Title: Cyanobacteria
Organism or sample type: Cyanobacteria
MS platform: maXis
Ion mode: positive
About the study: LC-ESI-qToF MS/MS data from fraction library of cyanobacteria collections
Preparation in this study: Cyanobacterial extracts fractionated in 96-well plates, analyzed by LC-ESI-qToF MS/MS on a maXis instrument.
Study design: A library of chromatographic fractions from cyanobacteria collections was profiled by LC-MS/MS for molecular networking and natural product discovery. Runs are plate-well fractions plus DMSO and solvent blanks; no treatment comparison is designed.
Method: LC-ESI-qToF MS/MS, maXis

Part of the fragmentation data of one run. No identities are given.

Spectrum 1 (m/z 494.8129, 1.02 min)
#Mass, Rel. Int. (%)
158.9622, 29
226.9481, 100
243.3017, 9
270.3168, 11
288.0573, 9
288.9218, 11
294.9372, 12
357.1480, 14
362.9274, 27
492.5502, 12

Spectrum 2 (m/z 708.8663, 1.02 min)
#Mass, Rel. Int. (%)
158.9596, 17
226.9465, 28
439.1956, 21
495.2632, 100
496.2649, 40
551.3264, 42
607.3871, 35
663.4515, 88
664.4553, 40
707.1224, 18

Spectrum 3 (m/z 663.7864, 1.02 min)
#Mass, Rel. Int. (%)
158.9603, 13
312.1499, 14
383.1360, 36
439.2023, 82
495.2627, 100
495.3279, 14
496.2746, 58
551.3209, 32
607.3907, 45
608.3914, 13

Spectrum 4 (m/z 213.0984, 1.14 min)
#Mass, Rel. Int. (%)
97.9962, 11
107.0015, 9
116.0027, 36
135.0524, 17
136.9995, 100
138.0022, 10
146.0059, 75
147.0008, 9
176.0073, 44
177.0007, 10

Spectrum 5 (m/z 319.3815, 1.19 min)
#Mass, Rel. Int. (%)
147.9519, 5
153.9557, 4
162.9715, 100
180.9822, 30
181.9885, 4
198.9915, 5
240.9858, 55
241.9816, 8
242.9800, 12
243.0074, 5

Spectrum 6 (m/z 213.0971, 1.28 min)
#Mass, Rel. Int. (%)
97.9944, 29
106.9991, 23
116.0039, 13
117.0073, 8
134.0309, 10
136.9993, 100
137.9971, 8
146.0049, 56
147.0047, 9
176.0063, 13

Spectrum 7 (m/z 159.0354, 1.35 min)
#Mass, Rel. Int. (%)
97.9924, 65
98.9918, 18
99.9895, 16
106.9979, 100
107.9963, 21
116.0039, 84
117.0012, 21
136.9999, 40
137.9975, 25
146.0052, 47

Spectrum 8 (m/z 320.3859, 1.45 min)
#Mass, Rel. Int. (%)
162.9719, 100
163.9738, 5
164.9703, 8
180.9816, 33
220.0646, 4
240.9856, 70
241.9865, 14
242.9811, 7
245.9862, 4
258.9992, 5

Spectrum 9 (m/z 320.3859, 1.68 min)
#Mass, Rel. Int. (%)
121.0645, 6
162.9725, 100
163.0099, 6
163.9741, 13
164.9678, 8
180.9819, 21
198.9925, 7
240.9875, 25
242.9800, 7
243.9635, 7

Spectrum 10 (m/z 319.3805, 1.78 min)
#Mass, Rel. Int. (%)
151.0417, 8
162.9728, 100
163.9746, 14
167.9835, 9
178.9654, 8
180.9824, 21
240.9872, 53
242.9773, 20
244.0913, 8
258.9976, 14

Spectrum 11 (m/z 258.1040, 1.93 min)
#Mass, Rel. Int. (%)
134.9551, 31
136.9550, 9
152.9695, 9
178.9432, 100
179.9604, 20
180.9382, 9
196.9526, 17
217.0903, 8
219.0914, 13
256.2588, 13

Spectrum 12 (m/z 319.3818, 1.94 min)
#Mass, Rel. Int. (%)
153.8690, 10
162.9713, 100
164.9685, 22
180.9818, 39
189.9790, 9
204.0100, 9
240.9859, 51
241.0154, 10
241.9875, 11
242.9760, 14

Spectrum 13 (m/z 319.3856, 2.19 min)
#Mass, Rel. Int. (%)
134.9747, 13
162.9724, 100
163.9795, 9
166.9688, 10
175.1079, 10
178.0321, 11
180.9811, 24
209.9732, 10
240.9854, 64
242.9785, 10

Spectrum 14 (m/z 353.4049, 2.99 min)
#Mass, Rel. Int. (%)
111.0815, 15
143.0867, 14
162.0526, 19
163.1074, 16
164.0666, 17
229.1301, 35
242.1019, 15
257.1255, 100
258.1107, 22
284.1233, 15

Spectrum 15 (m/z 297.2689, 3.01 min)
#Mass, Rel. Int. (%)
173.0942, 10
211.0628, 9
219.0984, 37
220.0942, 15
221.1132, 16
273.2094, 8
279.1087, 38
280.1119, 11
295.1103, 16
295.1493, 100

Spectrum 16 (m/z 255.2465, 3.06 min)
#Mass, Rel. Int. (%)
153.0263, 55
176.9902, 55
177.1915, 62
178.9421, 100
179.9568, 54
187.0806, 55
189.1300, 52
206.0789, 65
229.9915, 51
253.1387, 55

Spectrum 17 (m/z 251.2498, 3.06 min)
#Mass, Rel. Int. (%)
123.0451, 80
134.0332, 72
135.0440, 70
143.0582, 74
146.1783, 68
193.0578, 76
204.0786, 67
239.1117, 76
244.1221, 76
249.1073, 100

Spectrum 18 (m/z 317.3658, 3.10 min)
#Mass, Rel. Int. (%)
133.0981, 11
143.0939, 10
162.9725, 100
176.0756, 10
180.9818, 42
208.0975, 11
236.0785, 10
237.1118, 12
240.9850, 66
315.2245, 16

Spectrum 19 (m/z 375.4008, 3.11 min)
#Mass, Rel. Int. (%)
131.0823, 39
171.1016, 31
212.1269, 30
261.1474, 33
318.1058, 33
320.6910, 37
341.1134, 37
343.0962, 32
343.1854, 100
357.2026, 31

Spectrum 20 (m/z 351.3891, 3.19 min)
#Mass, Rel. Int. (%)
128.0793, 41
156.0689, 31
164.1526, 32
177.0926, 31
231.1386, 33
255.1608, 50
285.1777, 33
313.1779, 43
318.0312, 31
349.1935, 100

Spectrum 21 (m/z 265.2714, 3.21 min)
#Mass, Rel. Int. (%)
121.0645, 26
176.0439, 26
188.0535, 25
196.0914, 26
197.0622, 25
224.0289, 24
230.0701, 25
248.0550, 27
258.9716, 25
263.1219, 100

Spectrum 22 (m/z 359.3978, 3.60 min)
#Mass, Rel. Int. (%)
119.0826, 50
185.1280, 78
197.1599, 38
199.1500, 44
211.1133, 64
237.1313, 41
284.2844, 40
341.2068, 42
343.1910, 100
357.2055, 84

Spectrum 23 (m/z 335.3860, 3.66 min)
#Mass, Rel. Int. (%)
119.0520, 8
145.0976, 8
153.0212, 8
181.0994, 8
257.9725, 20
273.1991, 9
297.1833, 9
299.1902, 8
333.1664, 11
333.2016, 100

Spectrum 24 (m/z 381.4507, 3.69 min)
#Mass, Rel. Int. (%)
139.0271, 42
156.0588, 67
158.0526, 58
171.0530, 41
207.0985, 100
222.1241, 81
227.0287, 42
235.1265, 45
303.1601, 58
334.2006, 44

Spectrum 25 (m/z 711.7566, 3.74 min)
#Mass, Rel. Int. (%)
207.0960, 22
211.0581, 9
221.1135, 7
263.0964, 7
267.0871, 6
333.2000, 14
365.1866, 8
367.2076, 100
368.2099, 22
381.2593, 15

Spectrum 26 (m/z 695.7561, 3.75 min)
#Mass, Rel. Int. (%)
191.0997, 14
207.0991, 39
237.0773, 15
333.1689, 23
350.2004, 19
351.2123, 100
352.2160, 18
367.2066, 99
368.2081, 39
371.1801, 17

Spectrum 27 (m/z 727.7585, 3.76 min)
#Mass, Rel. Int. (%)
194.0543, 15
211.0622, 38
223.0616, 25
239.0931, 17
255.0904, 18
283.0804, 19
367.2023, 29
381.2251, 16
381.2602, 100
382.2615, 29

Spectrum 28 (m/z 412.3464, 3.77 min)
#Mass, Rel. Int. (%)
103.0536, 25
105.0680, 22
141.0456, 26
154.0396, 18
156.0561, 40
170.0738, 25
172.0693, 20
377.1595, 14
380.0927, 96
410.1400, 100

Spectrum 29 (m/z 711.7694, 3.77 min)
#Mass, Rel. Int. (%)
207.0974, 20
208.0983, 2
221.1118, 5
279.1163, 3
333.2028, 9
334.2024, 2
367.2085, 100
368.2114, 18
369.2132, 5

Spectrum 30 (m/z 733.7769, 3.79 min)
#Mass, Rel. Int. (%)
208.0653, 11
213.0447, 10
243.0964, 10
259.0902, 10
367.2073, 29
389.1910, 100
390.1938, 17
391.2068, 20
434.1135, 22
436.1140, 32

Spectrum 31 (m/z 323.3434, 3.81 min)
#Mass, Rel. Int. (%)
129.0245, 78
135.0788, 61
145.0963, 100
162.0587, 71
182.9883, 68
209.1191, 93
263.1284, 78
304.1925, 66
321.1765, 68
321.2347, 83

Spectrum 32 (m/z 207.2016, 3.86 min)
#Mass, Rel. Int. (%)
95.0487, 28
135.1133, 33
144.0694, 30
145.0980, 100
154.0716, 29
163.1097, 83
165.1328, 30
173.0935, 75
189.1648, 44
191.1046, 73

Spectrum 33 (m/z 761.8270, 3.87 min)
#Mass, Rel. Int. (%)
343.1905, 6
357.2013, 16
367.2057, 21
368.2113, 10
383.2165, 4
385.1959, 12
400.2194, 7
417.2227, 100
418.2268, 22
419.2320, 8

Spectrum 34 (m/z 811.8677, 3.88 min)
#Mass, Rel. Int. (%)
235.1262, 8
325.1797, 6
339.1903, 6
357.2017, 11
385.2005, 9
400.2206, 14
417.2225, 100
418.2258, 27
419.2285, 11
437.1934, 6

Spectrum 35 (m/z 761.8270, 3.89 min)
#Mass, Rel. Int. (%)
357.2019, 17
367.2066, 21
383.2167, 6
385.1931, 13
389.1937, 6
400.2195, 8
415.2085, 11
417.2229, 100
418.2250, 26
419.2320, 10

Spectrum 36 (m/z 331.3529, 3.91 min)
#Mass, Rel. Int. (%)
137.0959, 60
177.0328, 67
199.0561, 60
202.0175, 60
206.1190, 74
224.1243, 63
225.0786, 76
225.1372, 62
288.1997, 58
329.1697, 100

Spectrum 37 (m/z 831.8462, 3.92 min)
#Mass, Rel. Int. (%)
401.2313, 11
417.2246, 22
418.2229, 15
419.2444, 15
437.1936, 100
437.2654, 15
438.1009, 20
438.1904, 43
439.1927, 11
829.5064, 11

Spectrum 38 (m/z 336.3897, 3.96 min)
#Mass, Rel. Int. (%)
155.0960, 65
167.0794, 80
179.9641, 82
195.0981, 98
237.1866, 59
240.1931, 64
257.9801, 100
258.2769, 80
259.1639, 59
317.2133, 81

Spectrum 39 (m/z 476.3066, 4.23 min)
#Mass, Rel. Int. (%)
174.0868, 16
209.0623, 16
210.0595, 31
211.0629, 21
212.0595, 33
437.0992, 13
438.0942, 17
439.0970, 14
473.0752, 18
474.0696, 100

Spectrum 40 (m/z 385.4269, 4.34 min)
#Mass, Rel. Int. (%)
143.1082, 27
179.1489, 30
206.1228, 37
247.1344, 44
273.1074, 27
277.2166, 25
307.1859, 100
325.2082, 31
367.1890, 39
370.2265, 31

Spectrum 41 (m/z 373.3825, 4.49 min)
#Mass, Rel. Int. (%)
154.0346, 15
175.0368, 13
191.1411, 13
206.0874, 14
285.1064, 17
293.2061, 100
294.2134, 26
331.1850, 21
334.0537, 14
371.2603, 18

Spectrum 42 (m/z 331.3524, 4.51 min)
#Mass, Rel. Int. (%)
211.1440, 81
223.0976, 86
224.0675, 86
235.1255, 87
257.9714, 100
275.1950, 83
285.1465, 96
291.1589, 97
304.0581, 81
329.1978, 91

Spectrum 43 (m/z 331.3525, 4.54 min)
#Mass, Rel. Int. (%)
109.1012, 71
119.0901, 100
139.1109, 89
147.1158, 72
149.0893, 68
182.1174, 68
285.1494, 92
292.1586, 75
297.1742, 89
315.1993, 87

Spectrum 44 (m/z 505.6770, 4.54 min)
#Mass, Rel. Int. (%)
95.0857, 54
113.0912, 48
131.0804, 46
164.1119, 51
173.1232, 47
177.1334, 49
223.1810, 55
306.1264, 58
319.2353, 51
487.4143, 100

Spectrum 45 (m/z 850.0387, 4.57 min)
#Mass, Rel. Int. (%)
291.1615, 54
292.1611, 17
309.1729, 64
310.1723, 9
315.1861, 9
327.1835, 21
543.3561, 10
579.3932, 100
580.3935, 34
581.3925, 12

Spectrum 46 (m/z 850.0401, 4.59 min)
#Mass, Rel. Int. (%)
291.1610, 60
292.1664, 20
309.1715, 63
315.1896, 21
327.1827, 26
328.1889, 15
579.3920, 100
580.3934, 46
581.3994, 18
583.3756, 13

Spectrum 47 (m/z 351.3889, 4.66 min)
#Mass, Rel. Int. (%)
191.0997, 41
195.0964, 44
221.1119, 100
251.1264, 46
291.1624, 56
309.1710, 42
333.1999, 50
334.2071, 44
349.1942, 53
349.2794, 45

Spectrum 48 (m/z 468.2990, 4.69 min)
#Mass, Rel. Int. (%)
174.1028, 87
176.0957, 17
206.0485, 39
208.0610, 31
210.0785, 100
212.0770, 23
329.1654, 14
403.0798, 14
434.1166, 43
436.1146, 36

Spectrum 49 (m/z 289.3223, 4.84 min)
#Mass, Rel. Int. (%)
119.0847, 49
155.1032, 100
205.2313, 50
210.0942, 71
227.1847, 57
232.0479, 55
245.1770, 51
266.0410, 57
267.0839, 54
287.3110, 52

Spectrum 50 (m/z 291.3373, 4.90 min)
#Mass, Rel. Int. (%)
85.9895, 54
112.8753, 63
160.1316, 100
195.0533, 61
211.1469, 57
249.1825, 92
254.1304, 57
273.2157, 92
279.2110, 57
289.1721, 68

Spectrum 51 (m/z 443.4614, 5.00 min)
#Mass, Rel. Int. (%)
160.9942, 6
229.0743, 13
233.0679, 6
269.2109, 9
377.2219, 9
383.2182, 100
384.2189, 49
401.2280, 14
402.2302, 7
427.2415, 8

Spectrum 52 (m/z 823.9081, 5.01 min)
#Mass, Rel. Int. (%)
327.2317, 9
328.2327, 12
343.2227, 17
383.2164, 16
385.2307, 23
386.2419, 16
401.2337, 11
403.2435, 100
404.2475, 21
443.2399, 23

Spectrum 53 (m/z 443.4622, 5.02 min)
#Mass, Rel. Int. (%)
151.1150, 4
251.2023, 7
323.1955, 8
325.1632, 5
331.1779, 6
343.1719, 7
383.2184, 100
384.2222, 30
385.2244, 7
401.2335, 6

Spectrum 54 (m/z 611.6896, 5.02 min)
#Mass, Rel. Int. (%)
211.0627, 85
212.0675, 22
229.0732, 63
253.1109, 21
257.1042, 34
307.1561, 54
325.1675, 100
326.1714, 33
343.1744, 29
383.1747, 22

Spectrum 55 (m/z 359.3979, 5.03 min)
#Mass, Rel. Int. (%)
171.1122, 23
191.1123, 20
201.1237, 20
227.1760, 32
229.0760, 31
259.2088, 31
283.2038, 69
301.2127, 100
302.2148, 29
357.1971, 22

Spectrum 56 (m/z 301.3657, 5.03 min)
#Mass, Rel. Int. (%)
111.0774, 72
119.0853, 97
123.1144, 53
133.0978, 65
159.1167, 69
183.1177, 53
199.1113, 61
245.1462, 67
255.2063, 57
283.2014, 100

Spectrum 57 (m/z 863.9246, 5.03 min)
#Mass, Rel. Int. (%)
323.1978, 5
324.1999, 3
383.2184, 52
384.2251, 13
401.2285, 4
443.2400, 100
444.2413, 18
445.2490, 3
461.2469, 5
462.2561, 3

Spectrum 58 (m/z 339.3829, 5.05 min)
#Mass, Rel. Int. (%)
149.0914, 19
150.0962, 4
207.0971, 100
208.1015, 19
209.0974, 3
213.1077, 3
221.1131, 6
291.1924, 37
292.1951, 10
337.2289, 4

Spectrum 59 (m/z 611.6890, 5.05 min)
#Mass, Rel. Int. (%)
155.1008, 22
181.0501, 21
211.0626, 100
229.0740, 72
247.0826, 20
307.1568, 77
325.1651, 54
326.1687, 24
343.1775, 43
344.1823, 21

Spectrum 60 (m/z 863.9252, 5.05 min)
#Mass, Rel. Int. (%)
323.1953, 13
383.2185, 69
384.2210, 21
385.2248, 4
401.2305, 4
443.2391, 100
444.2427, 35
445.2460, 9
461.2471, 4
484.2596, 3

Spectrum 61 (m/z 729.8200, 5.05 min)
#Mass, Rel. Int. (%)
149.0894, 4
235.1293, 4
309.2026, 56
310.2062, 11
323.1956, 7
383.2181, 39
384.2224, 19
443.2401, 100
444.2414, 27
461.2505, 4

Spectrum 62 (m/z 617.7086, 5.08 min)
#Mass, Rel. Int. (%)
103.9859, 8
155.1021, 7
187.0683, 9
188.0772, 12
217.0799, 11
309.2052, 13
313.1730, 15
331.1831, 100
332.1865, 27
333.1967, 11

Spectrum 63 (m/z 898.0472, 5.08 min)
#Mass, Rel. Int. (%)
211.0623, 55
229.0732, 42
247.0822, 14
307.1565, 60
325.1670, 58
343.1769, 22
383.1724, 16
479.2664, 26
611.3839, 100
612.3870, 33

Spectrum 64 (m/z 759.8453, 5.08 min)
#Mass, Rel. Int. (%)
207.0973, 72
208.1028, 24
248.1608, 25
291.1909, 22
336.2488, 63
337.2510, 16
339.2122, 100
340.2142, 33
383.2191, 16
444.2445, 18

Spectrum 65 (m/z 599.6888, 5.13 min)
#Mass, Rel. Int. (%)
149.0930, 12
207.0961, 40
208.1014, 15
291.1927, 13
309.2007, 100
310.2054, 81
311.2070, 41
313.1707, 47
314.1785, 11
317.2079, 8

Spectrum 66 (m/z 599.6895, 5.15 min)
#Mass, Rel. Int. (%)
207.0965, 62
208.1004, 33
291.1912, 17
309.2032, 97
310.2049, 100
311.2096, 24
313.1731, 70
314.1766, 15
315.1911, 12
335.2166, 13

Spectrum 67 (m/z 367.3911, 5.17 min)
#Mass, Rel. Int. (%)
166.0939, 11
195.0960, 26
211.0650, 13
229.0724, 12
233.1095, 11
251.1235, 22
291.1900, 100
292.1958, 14
325.1667, 10
365.2698, 6

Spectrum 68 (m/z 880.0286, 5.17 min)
#Mass, Rel. Int. (%)
307.1566, 82
309.1891, 24
313.1736, 41
325.1650, 100
326.1704, 17
343.1768, 38
479.2666, 46
575.3643, 35
593.3728, 67
594.3726, 39

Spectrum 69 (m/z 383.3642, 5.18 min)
#Mass, Rel. Int. (%)
120.0988, 7
167.1000, 7
207.0981, 68
211.0656, 12
229.0713, 9
243.9761, 8
247.0842, 9
309.2010, 100
325.1635, 9
381.2748, 12

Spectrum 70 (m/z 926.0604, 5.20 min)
#Mass, Rel. Int. (%)
217.0757, 32
229.0797, 29
313.1700, 70
331.1848, 37
353.1671, 49
479.2660, 16
639.3798, 100
640.3866, 52
922.0099, 35
923.0200, 35

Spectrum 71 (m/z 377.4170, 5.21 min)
#Mass, Rel. Int. (%)
133.0284, 47
137.0608, 42
137.0911, 46
211.1193, 44
279.2344, 47
289.1362, 68
297.1860, 45
305.0304, 57
315.1491, 53
375.2097, 100

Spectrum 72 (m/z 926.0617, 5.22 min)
#Mass, Rel. Int. (%)
229.0767, 56
307.1544, 18
325.1658, 33
331.1808, 40
353.1653, 25
355.1850, 24
639.3813, 100
640.3849, 36
922.0073, 48
923.0150, 38

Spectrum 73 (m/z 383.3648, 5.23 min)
#Mass, Rel. Int. (%)
112.9894, 7
153.0927, 6
181.1170, 7
207.0981, 42
211.0616, 17
227.0348, 7
281.1762, 6
290.3484, 8
309.2021, 100
325.1652, 8

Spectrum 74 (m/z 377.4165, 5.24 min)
#Mass, Rel. Int. (%)
96.0076, 64
159.0485, 74
221.2264, 74
258.8309, 65
269.2119, 72
291.1595, 94
301.2235, 68
329.0831, 72
337.1925, 69
375.2128, 100

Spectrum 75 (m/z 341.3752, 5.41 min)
#Mass, Rel. Int. (%)
137.0585, 100
161.0622, 38
171.0350, 40
189.1191, 40
207.0936, 50
208.1012, 98
232.1512, 40
277.1769, 44
278.1782, 64
325.1654, 63

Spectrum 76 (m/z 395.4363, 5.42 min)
#Mass, Rel. Int. (%)
169.9697, 11
235.1256, 14
237.1436, 13
247.0626, 11
253.1430, 16
262.1191, 13
319.2212, 100
320.2225, 20
393.2091, 18
393.2593, 31

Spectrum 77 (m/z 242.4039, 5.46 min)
#Mass, Rel. Int. (%)
126.9916, 31
134.0492, 28
134.9815, 35
162.9727, 100
173.9459, 37
208.0888, 31
209.1262, 28
217.1169, 35
223.1123, 32
224.7768, 31

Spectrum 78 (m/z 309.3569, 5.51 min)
#Mass, Rel. Int. (%)
149.0930, 41
166.0920, 17
207.0967, 100
208.0974, 24
233.1850, 17
235.1296, 18
275.2016, 20
291.1927, 20
293.2093, 18
307.2218, 58

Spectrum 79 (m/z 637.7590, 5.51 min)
#Mass, Rel. Int. (%)
166.0946, 6
207.0928, 6
319.2262, 7
323.1944, 14
341.2025, 100
342.2046, 30
363.0598, 6
501.0777, 7
505.2017, 6
601.4042, 7

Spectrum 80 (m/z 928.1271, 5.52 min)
#Mass, Rel. Int. (%)
317.1756, 36
318.1779, 20
335.1883, 81
336.1891, 21
341.2036, 29
353.1980, 46
354.2033, 11
631.4236, 100
632.4277, 45
633.4224, 17

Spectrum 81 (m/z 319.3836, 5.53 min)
#Mass, Rel. Int. (%)
162.9695, 4
242.2835, 6
301.2122, 100
302.2148, 18

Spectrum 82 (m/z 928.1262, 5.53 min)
#Mass, Rel. Int. (%)
317.1756, 64
318.1778, 12
335.1877, 100
336.1907, 20
341.2023, 19
353.1984, 27
613.4113, 9
631.4238, 97
632.4260, 46
633.4343, 10

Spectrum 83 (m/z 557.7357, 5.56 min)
#Mass, Rel. Int. (%)
119.0826, 41
275.2025, 42
279.2301, 50
303.2272, 47
317.2347, 45
459.3406, 42
521.4350, 100
522.4326, 42
539.4444, 97
540.4457, 83

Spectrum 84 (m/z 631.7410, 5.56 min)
#Mass, Rel. Int. (%)
205.0792, 17
317.1767, 80
318.1808, 24
319.2223, 26
335.1871, 100
336.2477, 17
341.2042, 21
596.4102, 19
613.4156, 27
614.4120, 21

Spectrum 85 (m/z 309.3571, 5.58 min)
#Mass, Rel. Int. (%)
149.0926, 26
179.0663, 100
180.0675, 7
195.0962, 9
207.0975, 68
208.1028, 8
274.1903, 8
279.2290, 11
291.1892, 12
294.2164, 7

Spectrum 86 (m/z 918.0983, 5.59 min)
#Mass, Rel. Int. (%)
201.0415, 28
317.1778, 100
318.1778, 34
335.1866, 57
337.1958, 27
341.2068, 55
353.1953, 37
621.4104, 56
631.4230, 91
632.4287, 28

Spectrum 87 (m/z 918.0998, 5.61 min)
#Mass, Rel. Int. (%)
307.1533, 81
317.1790, 100
325.1533, 90
335.1854, 95
341.2084, 58
429.1476, 49
536.2974, 51
604.3959, 77
621.4042, 77
677.9798, 48

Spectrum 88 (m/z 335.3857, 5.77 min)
#Mass, Rel. Int. (%)
135.0768, 35
136.0820, 4
206.1263, 100
207.1302, 9
223.1253, 5
234.1566, 17
235.1305, 5
247.1293, 4
277.2157, 3
333.2008, 5

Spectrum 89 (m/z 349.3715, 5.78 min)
#Mass, Rel. Int. (%)
122.1067, 51
164.0430, 53
193.1077, 54
219.0212, 51
227.1190, 56
239.0911, 53
268.1225, 52
279.1615, 84
287.0389, 58
347.2170, 100

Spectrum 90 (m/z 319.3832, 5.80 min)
#Mass, Rel. Int. (%)
125.0952, 10
141.0141, 10
160.0940, 9
162.9710, 22
225.0725, 13
252.0826, 10
275.1970, 14
301.2134, 11
303.2227, 9
317.2073, 100

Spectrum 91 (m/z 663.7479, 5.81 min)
#Mass, Rel. Int. (%)
221.0804, 61
239.0918, 100
251.0926, 48
257.1039, 54
269.1027, 56
333.1734, 36
349.1941, 32
351.1829, 50
365.2325, 27
369.1917, 35

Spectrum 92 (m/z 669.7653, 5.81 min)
#Mass, Rel. Int. (%)
227.1007, 13
228.1089, 43
245.1082, 16
246.1147, 8
257.1079, 9
335.2156, 13
339.1910, 14
357.1989, 100
358.2022, 25
361.2359, 9

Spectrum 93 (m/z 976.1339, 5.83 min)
#Mass, Rel. Int. (%)
221.0831, 47
239.0939, 63
251.0924, 65
257.1023, 49
269.1037, 47
333.1718, 45
351.1820, 94
369.1932, 55
663.4133, 100
664.4158, 39

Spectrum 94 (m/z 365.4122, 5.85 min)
#Mass, Rel. Int. (%)
195.1006, 4
207.0981, 100
208.1009, 18
209.1035, 4
247.1269, 8
317.2070, 17
319.2198, 7
335.2148, 13
337.2400, 3
363.2486, 29

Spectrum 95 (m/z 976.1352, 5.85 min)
#Mass, Rel. Int. (%)
239.0932, 50
251.0953, 75
269.1036, 54
287.1143, 26
333.1722, 87
351.1836, 100
369.1958, 29
433.2261, 26
533.3157, 28
663.4135, 40

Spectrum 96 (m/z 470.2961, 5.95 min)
#Mass, Rel. Int. (%)
155.1046, 56
177.1236, 27
277.2151, 36
278.2183, 34
295.2258, 32
333.1720, 28
387.2568, 24
432.0912, 30
434.0803, 22
468.0633, 100

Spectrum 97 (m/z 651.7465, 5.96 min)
#Mass, Rel. Int. (%)
207.0980, 45
208.1013, 35
247.1290, 9
317.2073, 8
318.2112, 17
335.2181, 89
336.2210, 100
337.2236, 40
339.1885, 12
343.2220, 7

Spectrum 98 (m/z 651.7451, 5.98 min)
#Mass, Rel. Int. (%)
207.0969, 46
208.1006, 21
229.0791, 7
247.1238, 8
317.2058, 9
333.1811, 7
335.2183, 54
336.2203, 100
337.2228, 12
363.2635, 7

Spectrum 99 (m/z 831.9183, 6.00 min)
#Mass, Rel. Int. (%)
304.8327, 3
307.1958, 9
367.2236, 100
368.2265, 27
369.2293, 3
385.2227, 4
427.2452, 98
428.2479, 46
429.2520, 7
468.2722, 3

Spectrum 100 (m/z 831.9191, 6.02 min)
#Mass, Rel. Int. (%)
367.2239, 51
368.2252, 19
427.2451, 100
428.2470, 27
429.2521, 6
